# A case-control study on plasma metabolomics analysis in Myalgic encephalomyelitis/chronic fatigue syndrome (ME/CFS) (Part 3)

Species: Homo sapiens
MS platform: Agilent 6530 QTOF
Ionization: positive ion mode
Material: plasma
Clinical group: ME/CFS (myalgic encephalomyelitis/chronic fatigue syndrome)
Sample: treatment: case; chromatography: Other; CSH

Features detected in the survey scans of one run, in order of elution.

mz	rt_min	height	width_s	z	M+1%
926.500	5.72	4.2e3	9	-	-
825.580	5.72	3.9e3	6	-	-
1413.810	5.72	3.2e3	6	-	-
1232.357	5.72	3.0e3	5	-	-
1298.442	5.72	2.9e3	7	1	73
870.545	5.72	2.6e3	5	-	-
1101.873	5.72	2.4e3	4	-	-
1289.811	5.72	2.3e3	5	1	80
1556.162	5.73	4.8e3	3	-	-
924.498	5.73	4.4e3	10	-	-
275.278	5.73	4.4e3	8	-	-
350.257	5.73	4.2e3	5	-	-
1259.830	5.73	3.5e3	5	2	117
1417.828	5.73	3.0e3	5	2	101
1623.646	5.73	2.6e3	4	-	-
1418.841	5.73	2.5e3	4	-	-
876.570	5.73	2.3e3	6	-	-
791.588	5.74	4.8e3	5	-	-
738.553	5.74	3.3e3	4	-	-
1404.805	5.74	2.7e3	5	2	103
770.579	5.74	7.6e3	4	-	-
1554.146	5.74	6.3e3	3	-	-
1100.865	5.74	4.3e3	3	1	81
464.373	5.74	3.3e3	17	-	-
748.042	5.74	3.3e3	7	-	-
450.363	5.74	2.5e3	3	-	-
1504.164	5.75	5.5e3	3	1	102
138.126	5.75	5.2e3	25	-	-
1560.187	5.75	4.4e3	3	1	99
493.408	5.75	3.6e3	12	-	-
548.926	5.75	3.3e3	32	-	-
566.947	5.75	3.2e3	4	-	-
1412.306	5.75	3.1e3	6	2	143
508.864	5.75	3.0e3	8	-	-
982.456	5.75	2.8e3	7	-	-
984.459	5.75	2.8e3	10	-	-
200.076	5.76	3.8e3	13	-	-
791.566	5.76	2.9e3	3	-	-
219.205	5.76	2.8e3	8	-	-
1290.404	5.77	6.6e3	7	1	60
1288.406	5.77	6.1e3	7	-	-
275.274	5.77	3.6e3	4	-	-
971.426	5.78	2.5e3	7	-	-
911.466	5.79	8.3e3	6	1	50
435.324	5.79	3.1e3	4	-	-
1050.561	5.79	2.6e3	6	-	-
803.655	5.79	2.4e3	6	-	-
692.617	5.79	4.3e3	5	1	57
924.016	5.79	3.2e3	36	-	-
678.604	5.79	2.9e3	2	-	-
1048.554	5.80	2.3e3	2	-	-
383.321	5.80	2.2e3	8	-	-
608.526	5.81	5.5e3	5	1	37
574.485	5.81	3.6e3	5	-	-
426.201	5.81	3.6e3	16	-	-
254.241	5.81	2.7e3	15	-	-
300.148	5.82	6.3e3	15	-	-
153.136	5.82	3.7e3	17	-	-
238.208	5.82	3.2e3	2	-	-
537.393	5.83	7.6e3	4	1	53
206.089	5.83	3.8e3	18	-	-
847.642	5.83	3.0e3	17	-	-
352.108	5.83	2.8e3	7	-	-
537.533	5.84	8.2e3	6	1	47
559.451	5.84	6.7e3	5	1	49
785.609	5.84	2.6e3	4	-	-
303.307	5.84	5.8e3	32	-	-
551.928	5.84	4.2e3	36	-	-
588.501	5.84	3.9e3	3	-	-
242.223	5.84	3.8e3	9	-	-
480.390	5.84	3.6e3	5	-	-
540.531	5.84	3.4e3	8	-	-
338.090	5.84	3.4e3	5	-	-
914.608	5.84	2.8e3	7	1	69
822.633	5.85	1.0e4	8	1	52
638.651	5.85	9.4e3	3	-	-
533.902	5.85	3.4e3	5	-	-
824.618	5.85	3.2e3	4	-	-
205.189	5.86	5.0e3	12	-	-
300.287	5.86	4.8e3	62	-	-
559.948	5.86	4.2e3	84	-	-
939.478	5.86	3.6e3	6	1	74
1316.425	5.86	3.1e3	4	-	-
870.668	5.87	6.4e3	4	1	70
772.630	5.88	5.8e3	8	-	-
258.102	5.88	4.0e3	9	-	-
545.933	5.88	2.3e3	8	-	-
777.566	5.89	8.6e3	6	-	-
937.480	5.89	5.5e3	5	1	86
1314.424	5.89	3.7e3	5	1	84
302.143	5.89	3.6e3	6	-	-
676.579	5.89	3.4e3	4	-	-
1317.426	5.89	2.8e3	5	-	-
918.570	5.89	2.6e3	7	-	-
344.229	5.89	2.4e3	8	-	-
323.195	5.89	2.3e3	12	-	-
162.118	5.89	2.3e3	7	-	-
704.616	5.89	6.6e3	4	1	53
662.558	5.89	4.7e3	4	-	-
816.614	5.89	3.1e3	4	1	51
199.172	5.89	2.5e3	4	-	-
718.628	5.90	8.9e3	3	-	-
661.549	5.90	6.1e3	2	-	-
639.496	5.91	5.1e3	4	-	-
824.619	5.91	4.9e3	4	1	57
690.599	5.91	3.1e3	4	-	-
206.092	5.92	3.4e3	8	-	-
850.520	5.92	3.3e3	7	-	-
1347.883	5.92	3.3e3	5	1	97
738.547	5.93	8.4e3	6	1	25
731.492	5.93	5.9e3	6	1	70
258.097	5.93	3.8e3	4	-	-
818.572	5.93	3.2e3	5	-	-
694.492	5.93	2.8e3	6	-	-
762.582	5.93	2.7e3	5	-	-
548.921	5.93	2.5e3	4	-	-
242.220	5.93	2.5e3	3	-	-
963.589	5.94	2.8e3	5	1	66
694.504	5.94	2.4e3	4	-	-
768.583	5.94	6.1e3	7	-	-
195.121	5.94	5.3e3	18	-	-
792.596	5.95	8.2e3	6	1	56
781.581	5.95	7.0e3	6	1	53
791.547	5.95	5.6e3	6	-	-
1236.957	5.95	5.5e3	3	1	91
846.619	5.95	2.4e3	5	-	-
892.569	5.95	2.3e3	3	-	-
255.235	5.96	6.9e3	28	-	-
536.532	5.97	8.2e3	4	-	-
575.520	5.97	7.2e3	5	-	-
230.138	5.97	4.3e3	20	-	-
758.565	5.97	4.2e3	2	-	-
748.035	5.97	2.9e3	17	-	-
256.818	5.97	2.4e3	12	-	-
1126.042	5.98	4.7e3	4	1	93
610.588	5.98	4.3e3	6	-	-
625.625	5.98	4.3e3	5	-	-
166.099	5.98	3.3e3	9	-	-
610.583	5.99	4.3e3	3	-	-
230.142	5.99	3.5e3	5	-	-
611.594	6.00	4.1e3	6	-	-
824.643	6.00	3.6e3	4	-	-
718.629	6.00	2.6e3	5	-	-
275.275	6.01	3.8e3	14	-	-
493.409	6.02	3.5e3	6	-	-
138.123	6.03	4.2e3	4	-	-
338.093	6.03	4.0e3	13	-	-
242.226	6.03	3.3e3	12	-	-
272.261	6.03	2.3e3	4	-	-
464.370	6.04	2.4e3	7	-	-
823.638	6.04	8.1e3	8	-	-
238.210	6.04	2.6e3	6	-	-
199.174	6.05	3.2e3	7	-	-
214.088	6.05	2.9e3	14	-	-
686.553	6.05	2.8e3	7	1	58
702.545	6.05	2.7e3	7	-	-
560.949	6.05	2.3e3	30	-	-
250.986	6.05	2.3e3	6	-	-
228.106	6.06	4.4e3	27	-	-
720.598	6.06	2.2e3	3	-	-
754.570	6.07	5.6e3	4	-	-
779.582	6.07	3.7e3	3	1	69
176.137	6.07	2.4e3	5	-	-
352.247	6.08	2.6e3	7	-	-
166.103	6.08	2.5e3	12	-	-
352.105	6.08	2.5e3	8	-	-
848.656	6.09	9.8e3	11	-	-
840.636	6.09	6.6e3	6	-	-
774.585	6.09	5.9e3	4	-	-
849.648	6.09	6.3e3	12	-	-
884.501	6.09	5.3e3	7	1	55
206.091	6.09	3.5e3	7	-	-
942.462	6.09	2.6e3	5	-	-
684.556	6.09	2.5e3	7	1	67
493.403	6.10	4.3e3	2	-	-
200.075	6.10	3.9e3	19	-	-
865.611	6.10	3.8e3	9	1	63
483.435	6.10	2.9e3	6	-	-
283.262	6.10	2.5e3	13	-	-
887.502	6.10	2.5e3	6	-	-
944.461	6.11	3.3e3	5	-	-
736.551	6.11	2.2e3	9	-	-
781.619	6.12	6.8e3	7	1	75
694.631	6.12	4.7e3	8	1	53
520.884	6.12	3.9e3	15	-	-
779.588	6.12	3.2e3	4	-	-
480.395	6.12	3.0e3	12	-	-
695.145	6.13	5.2e3	84	-	-
566.944	6.13	3.7e3	28	-	-
165.112	6.13	3.4e3	14	-	-
464.377	6.13	2.9e3	13	-	-
238.206	6.13	2.9e3	10	-	-
350.304	6.13	2.3e3	8	-	-
242.123	6.14	3.5e3	10	-	-
584.555	6.14	2.8e3	9	-	-
570.549	6.14	2.5e3	2	-	-
550.625	6.14	2.2e3	7	-	-
864.651	6.14	3.6e3	4	-	-
936.532	6.15	4.7e3	12	-	-
850.646	6.15	3.1e3	11	-	-
199.171	6.15	2.6e3	5	-	-
938.531	6.16	4.1e3	11	1	61
178.120	6.16	4.0e3	8	-	-
799.639	6.16	3.4e3	9	-	-
784.605	6.16	3.3e3	3	-	-
205.189	6.17	5.0e3	23	-	-
258.100	6.17	4.2e3	16	-	-
153.137	6.17	4.1e3	20	-	-
136.065	6.17	3.8e3	8	-	-
480.391	6.17	3.1e3	4	-	-
820.632	6.17	2.7e3	6	-	-
570.564	6.17	2.7e3	5	-	-
782.609	6.17	2.7e3	5	-	-
1074.306	6.18	5.3e3	4	1	53
891.611	6.18	4.9e3	8	1	71
824.648	6.18	4.0e3	12	-	-
917.625	6.18	3.2e3	8	1	52
1072.309	6.18	4.1e3	4	-	-
548.923	6.18	3.8e3	12	-	-
352.251	6.18	3.3e3	3	-	-
826.639	6.18	2.9e3	8	-	-
381.287	6.18	2.3e3	3	-	-
807.634	6.19	7.8e3	7	1	78
758.583	6.19	5.5e3	15	-	-
1073.307	6.19	4.9e3	4	-	-
533.907	6.19	3.3e3	23	-	-
606.973	6.19	2.7e3	31	1	58
642.584	6.19	2.7e3	6	-	-
994.495	6.19	2.3e3	8	1	72
868.562	6.20	7.4e3	6	1	55
1290.429	6.20	6.1e3	6	1	77
300.149	6.20	6.0e3	8	-	-
754.579	6.20	4.1e3	8	1	41
1573.252	6.20	4.1e3	3	1	72
352.247	6.20	3.8e3	10	-	-
1293.425	6.20	2.9e3	7	1	54
875.648	6.20	2.7e3	13	-	-
521.893	6.20	2.6e3	14	-	-
281.165	6.20	2.4e3	7	-	-
1599.278	6.21	4.2e3	2	1	114
524.880	6.22	2.5e3	19	-	-
230.139	6.23	5.0e3	26	-	-
926.517	6.23	2.7e3	7	-	-
870.561	6.23	2.6e3	6	-	-
269.251	6.23	2.5e3	4	-	-
195.120	6.23	6.0e3	7	-	-
1292.427	6.23	4.9e3	6	-	-
792.621	6.23	3.4e3	4	-	-
832.652	6.23	2.6e3	7	-	-
152.050	6.23	2.5e3	4	-	-
536.910	6.23	2.5e3	16	-	-
894.582	6.24	3.3e3	8	-	-
480.395	6.24	2.7e3	12	-	-
585.524	6.24	2.3e3	4	-	-
195.123	6.25	5.6e3	15	-	-
258.098	6.25	4.3e3	21	-	-
910.522	6.25	3.8e3	6	-	-
912.514	6.25	2.8e3	7	-	-
913.486	6.26	5.5e3	9	1	69
668.617	6.26	4.9e3	7	1	61
752.569	6.26	4.8e3	5	-	-
302.144	6.26	3.3e3	19	-	-
199.171	6.26	3.1e3	6	-	-
682.628	6.26	2.5e3	13	-	-
368.263	6.26	2.4e3	7	-	-
865.626	6.26	2.2e3	4	-	-
566.940	6.27	3.4e3	14	-	-
914.501	6.27	3.4e3	6	-	-
654.603	6.27	3.0e3	6	1	49
300.145	6.28	6.9e3	12	-	-
799.643	6.28	4.8e3	7	-	-
687.566	6.28	4.1e3	5	-	-
760.611	6.28	5.0e3	6	-	-
584.528	6.28	4.0e3	4	-	-
594.579	6.28	3.1e3	7	1	57
660.558	6.29	5.2e3	6	1	57
743.541	6.29	3.9e3	6	-	-
744.640	6.29	3.6e3	4	1	49
807.648	6.29	3.0e3	3	-	-
242.124	6.30	3.3e3	6	-	-
730.618	6.30	2.5e3	5	-	-
800.643	6.30	2.4e3	5	-	-
912.508	6.30	2.3e3	2	-	-
566.550	6.31	3.8e3	3	-	-
136.063	6.31	3.4e3	4	-	-
239.150	6.31	3.1e3	5	-	-
350.261	6.31	3.1e3	9	-	-
778.596	6.32	3.7e3	7	-	-
242.223	6.32	3.7e3	9	-	-
281.161	6.32	2.4e3	9	-	-
822.473	6.32	2.3e3	5	-	-
742.539	6.33	6.6e3	7	-	-
269.244	6.33	2.6e3	5	-	-
686.566	6.33	3.8e3	6	-	-
275.275	6.33	3.3e3	4	-	-
762.641	6.33	3.2e3	6	-	-
178.121	6.34	4.0e3	29	-	-
759.626	6.34	3.0e3	5	-	-
761.649	6.35	6.4e3	6	-	-
206.090	6.35	3.2e3	17	-	-
615.494	6.36	5.8e3	5	1	48
652.586	6.36	4.8e3	8	-	-
666.603	6.36	4.3e3	7	-	-
756.637	6.36	3.5e3	5	1	62
381.283	6.36	2.6e3	11	-	-
283.264	6.36	2.6e3	3	-	-
411.186	6.36	2.5e3	6	-	-
592.949	6.36	2.3e3	21	-	-
680.616	6.37	1.0e4	6	1	47
214.090	6.38	2.7e3	11	-	-
700.575	6.38	2.3e3	10	-	-
575.500	6.38	3.3e3	6	-	-
254.241	6.38	3.0e3	16	-	-
250.986	6.38	3.0e3	5	-	-
924.021	6.38	2.7e3	9	-	-
252.227	6.38	2.7e3	16	-	-
165.114	6.40	2.9e3	3	-	-
612.560	6.41	3.3e3	3	-	-
813.681	6.42	5.3e3	8	-	-
205.189	6.42	4.3e3	7	-	-
272.262	6.42	2.6e3	7	-	-
219.205	6.43	3.0e3	10	-	-
758.578	6.43	2.4e3	13	-	-
678.599	6.43	7.1e3	6	-	-
520.884	6.43	3.6e3	53	-	-
665.569	6.43	3.2e3	3	-	-
707.634	6.44	9.2e3	7	1	33
369.351	6.44	4.8e3	7	-	-
381.288	6.44	2.8e3	7	-	-
795.628	6.44	2.2e3	8	1	71
831.691	6.45	5.1e3	6	1	55
628.567	6.45	4.7e3	7	-	-
413.268	6.45	3.8e3	2	-	-
585.502	6.45	3.5e3	5	-	-
136.070	6.45	3.4e3	11	-	-
692.617	6.46	9.0e3	5	1	48
601.521	6.46	4.4e3	6	1	52
679.605	6.46	4.1e3	5	-	-
551.925	6.46	3.9e3	10	-	-
165.112	6.46	3.7e3	18	-	-
558.491	6.46	3.6e3	6	-	-
874.670	6.46	3.4e3	7	1	64
600.531	6.46	3.0e3	7	-	-
898.515	6.47	2.5e3	9	-	-
218.122	6.47	2.3e3	5	-	-
825.674	6.49	4.2e3	13	1	50
256.239	6.50	2.3e3	9	-	-
849.657	6.50	2.3e3	6	-	-
493.406	6.51	4.9e3	20	-	-
200.075	6.51	3.7e3	9	-	-
153.135	6.51	3.5e3	12	-	-
302.146	6.51	3.2e3	8	-	-
786.605	6.51	2.9e3	6	-	-
772.620	6.52	5.3e3	5	-	-
150.026	6.52	2.3e3	5	-	-
926.534	6.53	2.7e3	9	1	45
151.097	6.53	2.5e3	6	-	-
302.151	6.53	2.4e3	7	-	-
435.320	6.53	4.9e3	25	-	-
464.376	6.53	3.3e3	22	-	-
848.652	6.53	2.9e3	12	-	-
548.927	6.53	2.8e3	17	-	-
821.651	6.53	2.8e3	10	-	-
206.095	6.53	2.5e3	4	-	-
247.164	6.53	2.2e3	5	-	-
802.646	6.54	3.5e3	8	-	-
532.905	6.54	3.4e3	8	-	-
272.264	6.54	2.3e3	7	-	-
778.606	6.54	2.3e3	4	1	59
666.683	6.55	9.5e3	5	1	55
748.621	6.55	4.7e3	5	-	-
924.534	6.55	3.4e3	6	1	57
863.639	6.55	3.0e3	8	1	53
822.652	6.55	2.7e3	12	1	49
352.245	6.55	2.4e3	5	-	-
565.563	6.56	9.3e3	4	1	52
300.148	6.56	5.4e3	5	-	-
205.187	6.56	3.0e3	3	-	-
454.233	6.56	2.7e3	9	-	-
252.227	6.56	2.6e3	9	-	-
900.678	6.56	2.3e3	8	-	-
565.567	6.57	1.0e4	4	1	49
228.104	6.57	3.9e3	8	-	-
559.944	6.57	3.4e3	5	-	-
269.251	6.57	2.4e3	6	-	-
195.121	6.58	5.1e3	17	-	-
276.198	6.58	2.5e3	16	-	-
196.863	6.58	2.2e3	16	-	-
924.013	6.58	3.2e3	25	-	-
679.431	6.60	6.8e3	5	1	61
766.549	6.60	5.1e3	3	-	-
752.562	6.60	3.7e3	20	-	-
551.930	6.60	3.2e3	16	-	-
450.355	6.60	2.4e3	13	-	-
696.649	6.61	9.6e3	6	1	58
153.138	6.61	3.7e3	3	-	-
254.241	6.61	3.4e3	8	-	-
781.563	6.61	3.3e3	5	-	-
214.091	6.61	2.7e3	3	-	-
723.480	6.61	2.3e3	6	1	60
